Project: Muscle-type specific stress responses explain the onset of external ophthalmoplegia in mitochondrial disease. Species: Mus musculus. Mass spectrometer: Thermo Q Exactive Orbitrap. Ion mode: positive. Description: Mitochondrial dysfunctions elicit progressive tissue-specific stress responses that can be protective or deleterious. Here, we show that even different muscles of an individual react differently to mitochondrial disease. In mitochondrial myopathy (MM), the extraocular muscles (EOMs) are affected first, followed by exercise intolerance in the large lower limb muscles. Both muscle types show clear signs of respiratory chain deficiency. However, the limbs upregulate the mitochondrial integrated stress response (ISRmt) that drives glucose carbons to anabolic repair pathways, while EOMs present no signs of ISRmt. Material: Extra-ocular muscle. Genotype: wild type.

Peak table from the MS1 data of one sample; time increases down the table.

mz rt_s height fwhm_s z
207.113 327 1.1e5 11 -
168.015 327 1.0e5 8 -
139.042 328 3.3e5 16 -
176.092 328 3.1e5 16 -
277.271 328 2.4e5 36 -
159.076 328 2.2e5 25 -
314.091 328 1.3e5 23 -
186.149 328 1.1e5 47 -
74.071 328 1.0e5 34 -
312.362 328 9.7e4 40 -
181.072 329 3.6e5 16 -
166.080 329 2.2e5 19 -
213.052 329 1.4e5 11 -
216.196 329 1.3e5 21 -
140.071 329 1.1e5 29 -
177.088 329 1.0e5 22 -
126.066 330 5.4e5 16 -
148.051 330 2.6e5 20 -
253.118 330 1.7e5 23 -
347.149 330 1.5e5 9 -
142.069 330 1.4e5 21 -
170.117 330 1.4e5 19 -
147.121 330 1.0e5 28 -
139.063 330 9.6e4 13 -
137.059 331 8.1e5 31 -
180.032 331 4.1e5 26 -
180.077 331 2.3e5 62 -
262.116 331 2.2e5 27 -
186.076 331 1.9e5 11 -
117.066 331 1.5e5 29 -
192.069 331 1.5e5 18 -
141.066 334 1.9e6 30 -
228.232 334 5.3e5 40 1
174.149 334 2.9e5 5 -
96.044 334 2.9e5 12 -
167.090 334 2.4e5 15 -
302.196 334 2.2e5 30 -
182.081 334 2.2e5 34 -
139.018 334 1.7e5 45 -
391.331 334 1.5e5 28 -
146.118 335 9.9e5 26 -
271.092 335 6.4e5 16 1
100.112 335 1.7e5 24 -
85.028 335 1.4e5 27 -
430.158 335 1.1e5 17 -
138.055 336 1.3e5 25 -
115.087 337 6.4e5 13 -
136.058 337 3.5e5 7 -
381.163 337 2.1e5 16 -
72.081 338 3.1e5 14 -
114.098 338 2.1e5 23 -
355.172 338 1.8e5 19 -
70.065 338 1.6e5 8 -
231.246 338 1.5e5 7 -
249.121 338 1.4e5 9 -
239.128 338 1.0e5 37 -
282.191 341 3.1e5 20 -
352.198 341 2.0e5 26 -
230.260 341 1.5e5 6 -
402.225 341 1.2e5 23 -
129.066 341 1.2e5 22 -
114.059 342 4.8e5 9 -
95.060 342 1.9e5 41 -
342.238 342 1.7e5 24 -
172.169 342 1.2e5 37 -
144.982 343 1.3e6 22 -
111.092 343 1.9e5 15 -
59.073 343 1.9e5 24 -
218.124 343 1.8e5 14 -
212.237 343 1.1e5 20 -
115.063 344 2.0e6 17 1
228.122 344 5.0e5 14 -
136.048 344 4.8e5 16 -
104.107 344 3.5e5 20 -
85.028 344 2.9e5 15 -
343.306 344 1.3e5 16 -
118.082 344 1.2e5 43 -
86.071 345 7.1e5 19 -
159.065 345 3.3e5 20 -
152.022 345 2.4e5 17 -
217.014 345 1.4e5 19 -
100.039 345 1.4e5 9 -
216.232 345 1.3e5 37 -
249.107 345 1.1e5 9 -
325.154 347 7.1e5 23 -
219.137 347 2.8e5 16 -
114.033 347 2.6e5 15 -
279.131 347 1.8e5 16 -
155.093 347 1.4e5 20 -
408.209 347 1.3e5 13 -
114.070 348 1.2e6 16 1
218.150 348 5.2e5 14 -
114.034 348 3.8e5 15 -
114.091 348 2.5e5 29 -
143.082 348 2.0e5 16 -
57.034 348 2.0e5 34 -
114.074 348 1.7e5 19 -
123.040 348 1.6e5 29 -
104.071 349 1.8e6 5 -
137.046 349 1.4e6 10 1
